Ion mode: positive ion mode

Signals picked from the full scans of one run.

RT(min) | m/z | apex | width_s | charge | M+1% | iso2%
15.58 | 646.632 | 6.7e1 | 9 | - | - | -
15.58 | 591.563 | 6.4e1 | 3 | - | - | -
15.58 | 648.645 | 6.3e1 | 3 | - | - | -
15.58 | 587.522 | 6.3e1 | 4 | - | - | -
15.58 | 464.418 | 6.3e1 | 5 | - | - | -
15.58 | 459.358 | 5.9e1 | 6 | - | - | -
15.58 | 425.367 | 5.8e1 | 4 | - | - | -
15.58 | 142.992 | 5.7e1 | 11 | - | - | -
15.58 | 498.404 | 1.2e2 | 20 | - | - | -
15.58 | 424.371 | 1.0e2 | 13 | - | - | -
15.58 | 518.474 | 9.0e1 | 15 | - | - | -
15.58 | 478.433 | 7.2e1 | 5 | - | - | -
15.58 | 565.551 | 7.1e1 | 8 | - | - | -
15.58 | 547.506 | 7.0e1 | 7 | - | - | -
15.58 | 479.424 | 6.3e1 | 5 | - | - | -
15.58 | 589.556 | 5.8e1 | 10 | - | - | -
15.58 | 630.607 | 5.5e1 | 6 | - | - | -
15.58 | 638.643 | 5.3e1 | 4 | - | - | -
15.58 | 559.505 | 5.3e1 | 4 | - | - | -
15.58 | 647.622 | 4.3e1 | 4 | - | - | -
15.58 | 241.891 | 3.6e1 | 17 | - | - | -
15.59 | 509.487 | 8.5e1 | 4 | - | - | -
15.59 | 408.358 | 6.0e1 | 3 | - | - | -
15.59 | 650.643 | 5.9e1 | 11 | - | - | -
15.59 | 517.450 | 5.7e1 | 5 | - | - | -
15.59 | 790.587 | 4.7e1 | 4 | - | - | -
15.59 | 427.385 | 4.3e1 | 5 | - | - | -
15.59 | 429.314 | 4.1e1 | 4 | - | - | -
15.59 | 448.393 | 3.6e1 | 6 | - | - | -
15.59 | 500.528 | 3.4e1 | 4 | - | - | -
15.60 | 443.335 | 6.2e1 | 9 | - | - | -
15.60 | 477.412 | 6.1e1 | 6 | - | - | -
15.60 | 437.383 | 4.8e1 | 6 | - | - | -
15.60 | 415.311 | 4.6e1 | 6 | - | - | -
15.60 | 502.426 | 4.5e1 | 3 | - | - | -
15.60 | 486.397 | 4.4e1 | 10 | - | - | -
15.60 | 668.597 | 3.8e1 | 4 | - | - | -
15.60 | 627.567 | 3.5e1 | 4 | - | - | -
15.60 | 172.989 | 3.3e1 | 7 | - | - | -
15.61 | 606.600 | 1.0e2 | 4 | - | - | -
15.61 | 532.483 | 1.0e2 | 4 | - | - | -
15.61 | 558.496 | 8.5e1 | 10 | - | - | -
15.61 | 533.483 | 8.5e1 | 9 | - | - | -
15.61 | 634.624 | 7.8e1 | 22 | - | - | -
15.61 | 451.392 | 6.9e1 | 11 | - | - | -
15.61 | 379.306 | 5.8e1 | 6 | - | - | -
15.61 | 503.437 | 4.7e1 | 7 | - | - | -
15.61 | 672.652 | 4.2e1 | 7 | - | - | -
15.62 | 560.523 | 1.1e2 | 18 | - | - | -
15.62 | 571.476 | 8.5e1 | 9 | - | - | -
15.62 | 505.448 | 7.1e1 | 4 | - | - | -
15.62 | 636.643 | 6.8e1 | 5 | - | - | -
15.62 | 473.365 | 6.3e1 | 3 | - | - | -
15.62 | 411.356 | 5.1e1 | 6 | - | - | -
15.62 | 700.536 | 5.1e1 | 5 | - | - | -
15.62 | 371.287 | 4.0e1 | 3 | - | - | -
15.62 | 661.644 | 3.7e1 | 4 | - | - | -
15.63 | 523.495 | 1.0e2 | 6 | - | - | -
15.63 | 535.503 | 9.4e1 | 22 | - | - | -
15.63 | 563.535 | 8.5e1 | 4 | - | - | -
15.63 | 477.419 | 5.6e1 | 3 | - | - | -
15.63 | 660.491 | 4.7e1 | 5 | - | - | -
15.63 | 688.526 | 4.3e1 | 15 | - | - | -
15.64 | 658.522 | 1.0e2 | 10 | - | - | -
15.64 | 512.416 | 9.5e1 | 35 | - | - | -
15.64 | 608.614 | 8.6e1 | 7 | - | - | -
15.64 | 391.285 | 6.0e1 | 3 | - | - | -
15.64 | 644.623 | 5.3e1 | 6 | - | - | -
15.64 | 644.496 | 5.2e1 | 6 | - | - | -
15.64 | 454.441 | 5.1e1 | 3 | - | - | -
15.64 | 675.532 | 4.9e1 | 5 | - | - | -
15.64 | 637.638 | 4.6e1 | 5 | - | - | -
15.64 | 457.345 | 4.5e1 | 5 | - | - | -
15.64 | 617.584 | 4.3e1 | 6 | - | - | -
15.64 | 530.468 | 7.8e1 | 6 | - | - | -
15.64 | 145.957 | 6.9e1 | 21 | - | - | -
15.64 | 527.438 | 6.7e1 | 11 | - | - | -
15.64 | 630.592 | 6.6e1 | 4 | - | - | -
15.64 | 593.585 | 6.4e1 | 4 | - | - | -
15.64 | 425.376 | 5.5e1 | 10 | - | - | -
15.64 | 556.587 | 3.9e1 | 3 | - | - | -
15.64 | 352.300 | 3.5e1 | 5 | - | - | -
15.64 | 499.505 | 3.2e1 | 3 | - | - | -
15.65 | 396.339 | 8.6e1 | 17 | - | - | -
15.65 | 507.466 | 8.1e1 | 12 | - | - | -
15.65 | 577.551 | 7.3e1 | 3 | - | - | -
15.65 | 456.449 | 4.7e1 | 7 | - | - | -
15.65 | 658.633 | 4.3e1 | 11 | - | - | -
15.65 | 291.255 | 4.3e1 | 18 | - | - | -
15.65 | 678.695 | 3.6e1 | 7 | - | - | -
15.65 | 426.398 | 3.5e1 | 11 | - | - | -
15.66 | 573.482 | 1.0e2 | 4 | - | - | -
15.66 | 584.503 | 9.4e1 | 4 | - | - | -
15.66 | 586.527 | 8.9e1 | 7 | - | - | -
15.66 | 511.498 | 8.6e1 | 10 | - | - | -
15.66 | 610.627 | 7.6e1 | 5 | - | - | -
15.66 | 613.527 | 6.0e1 | 4 | - | - | -
15.66 | 555.576 | 4.9e1 | 9 | - | - | -
15.66 | 439.389 | 4.6e1 | 7 | - | - | -
15.66 | 575.424 | 4.3e1 | 4 | - | - | -
15.66 | 664.691 | 4.3e1 | 5 | - | - | -
15.66 | 427.389 | 3.7e1 | 5 | - | - | -
15.66 | 485.486 | 3.5e1 | 6 | - | - | -
15.66 | 678.260 | 3.1e1 | 6 | - | - | -
15.67 | 143.962 | 1.2e2 | 26 | - | - | -
15.67 | 590.565 | 1.0e2 | 14 | - | - | -
15.67 | 512.516 | 9.5e1 | 24 | - | - | -
15.67 | 505.454 | 5.8e1 | 7 | - | - | -
15.67 | 609.618 | 5.5e1 | 8 | - | - | -
15.67 | 595.591 | 4.9e1 | 4 | - | - | -
15.67 | 149.027 | 4.8e1 | 9 | - | - | -
15.67 | 635.635 | 4.4e1 | 11 | - | - | -
15.67 | 577.401 | 3.6e1 | 3 | - | - | -
15.68 | 544.484 | 9.2e1 | 16 | - | - | -
15.68 | 468.388 | 8.7e1 | 5 | - | - | -
15.68 | 610.619 | 7.4e1 | 5 | - | - | -
15.68 | 559.491 | 6.4e1 | 5 | - | - | -
15.68 | 499.403 | 6.1e1 | 3 | - | - | -
15.68 | 621.614 | 5.0e1 | 4 | - | - | -
15.68 | 115.966 | 4.6e1 | 13 | - | - | -
15.68 | 649.654 | 4.5e1 | 9 | - | - | -
15.68 | 582.479 | 3.2e1 | 9 | - | - | -
15.69 | 141.961 | 9.3e1 | 14 | - | - | -
15.69 | 487.382 | 9.1e1 | 10 | - | - | -
15.69 | 495.471 | 8.7e1 | 21 | - | - | -
15.69 | 596.605 | 8.1e1 | 5 | - | - | -
15.69 | 644.608 | 7.3e1 | 5 | - | - | -
15.69 | 408.364 | 6.7e1 | 5 | - | - | -
15.69 | 407.341 | 4.6e1 | 10 | - | - | -
15.69 | 647.618 | 4.3e1 | 5 | - | - | -
15.69 | 630.464 | 3.5e1 | 6 | - | - | -
15.69 | 322.296 | 3.4e1 | 13 | - | - | -
15.69 | 570.600 | 3.4e1 | 9 | - | - | -
15.69 | 367.325 | 3.0e1 | 7 | - | - | -
15.69 | 284.910 | 7.1e1 | 5 | - | - | -
15.69 | 379.311 | 6.9e1 | 15 | - | - | -
15.69 | 481.449 | 6.8e1 | 6 | - | - | -
15.69 | 393.314 | 4.3e1 | 5 | - | - | -
15.69 | 499.510 | 3.9e1 | 23 | - | - | -
15.70 | 592.577 | 1.1e2 | 11 | - | - | -
15.70 | 401.291 | 9.2e1 | 28 | - | - | -
15.70 | 618.601 | 8.9e1 | 16 | 1 | 50 | -
15.70 | 539.532 | 7.9e1 | 7 | - | - | -
15.70 | 464.418 | 6.2e1 | 4 | - | - | -
15.70 | 540.445 | 6.2e1 | 7 | - | - | -
15.70 | 516.455 | 6.0e1 | 4 | - | - | -
15.70 | 638.658 | 6.0e1 | 8 | - | - | -
15.70 | 384.352 | 5.9e1 | 10 | - | - | -
15.70 | 377.311 | 4.1e1 | 6 | - | - | -
15.71 | 518.470 | 1.1e2 | 11 | - | - | -
15.71 | 492.450 | 9.9e1 | 18 | - | - | -
15.71 | 452.401 | 8.6e1 | 4 | - | - | -
15.71 | 539.539 | 8.6e1 | 14 | - | - | -
15.71 | 616.577 | 7.7e1 | 12 | - | - | -
15.71 | 490.432 | 7.5e1 | 14 | - | - | -
15.71 | 477.411 | 6.4e1 | 6 | - | - | -
15.71 | 591.564 | 6.1e1 | 3 | - | - | -
15.71 | 652.648 | 5.2e1 | 4 | - | - | -
15.71 | 313.238 | 4.8e1 | 8 | - | - | -
15.71 | 462.402 | 4.6e1 | 5 | - | - | -
15.71 | 514.531 | 4.4e1 | 5 | - | - | -
15.71 | 217.107 | 3.2e1 | 3 | - | - | -
15.72 | 559.504 | 7.9e1 | 6 | - | - | -
15.72 | 599.515 | 6.1e1 | 3 | - | - | -
15.72 | 540.432 | 4.9e1 | 4 | - | - | -
15.72 | 621.437 | 3.9e1 | 6 | - | - | -
15.72 | 760.579 | 3.7e1 | 5 | - | - | -
15.72 | 927.249 | 3.6e1 | 15 | - | - | -
15.72 | 611.509 | 3.4e1 | 3 | - | - | -
15.73 | 484.484 | 7.8e1 | 3 | - | - | -
15.73 | 493.452 | 7.3e1 | 8 | - | - | -
15.73 | 503.425 | 7.2e1 | 7 | - | - | -
15.73 | 500.416 | 5.3e1 | 5 | - | - | -
15.73 | 533.370 | 4.5e1 | 21 | - | - | -
15.73 | 339.343 | 4.0e1 | 10 | - | - | -
15.73 | 678.262 | 3.7e1 | 10 | - | - | -
15.73 | 583.604 | 3.6e1 | 7 | - | - | -
15.74 | 592.585 | 1.1e2 | 5 | - | - | -
15.74 | 497.488 | 7.9e1 | 20 | - | - | -
15.74 | 595.602 | 5.8e1 | 7 | - | - | -
15.74 | 448.388 | 5.5e1 | 4 | - | - | -
15.74 | 515.415 | 5.3e1 | 4 | - | - | -
15.74 | 623.630 | 5.3e1 | 6 | - | - | -
15.74 | 645.504 | 3.1e1 | 5 | - | - | -
15.75 | 523.503 | 1.2e2 | 21 | - | - | -
15.75 | 509.480 | 9.4e1 | 3 | - | - | -
15.75 | 530.461 | 9.3e1 | 9 | - | - | -
15.75 | 648.648 | 7.5e1 | 11 | - | - | -
15.75 | 565.555 | 7.4e1 | 4 | - | - | -
15.75 | 587.527 | 6.7e1 | 7 | - | - | -
15.75 | 490.438 | 6.6e1 | 9 | - | - | -
15.75 | 568.467 | 5.6e1 | 6 | - | - | -
15.75 | 426.403 | 5.2e1 | 4 | - | - | -
15.75 | 555.469 | 4.9e1 | 4 | - | - | -
15.75 | 393.319 | 4.5e1 | 13 | - | - | -
15.75 | 406.337 | 3.7e1 | 5 | - | - | -
15.75 | 335.280 | 1.0e2 | 28 | - | - | -
15.75 | 487.382 | 1.0e2 | 12 | - | - | -
15.75 | 610.627 | 7.1e1 | 4 | - | - | -
15.75 | 422.374 | 6.3e1 | 4 | - | - | -
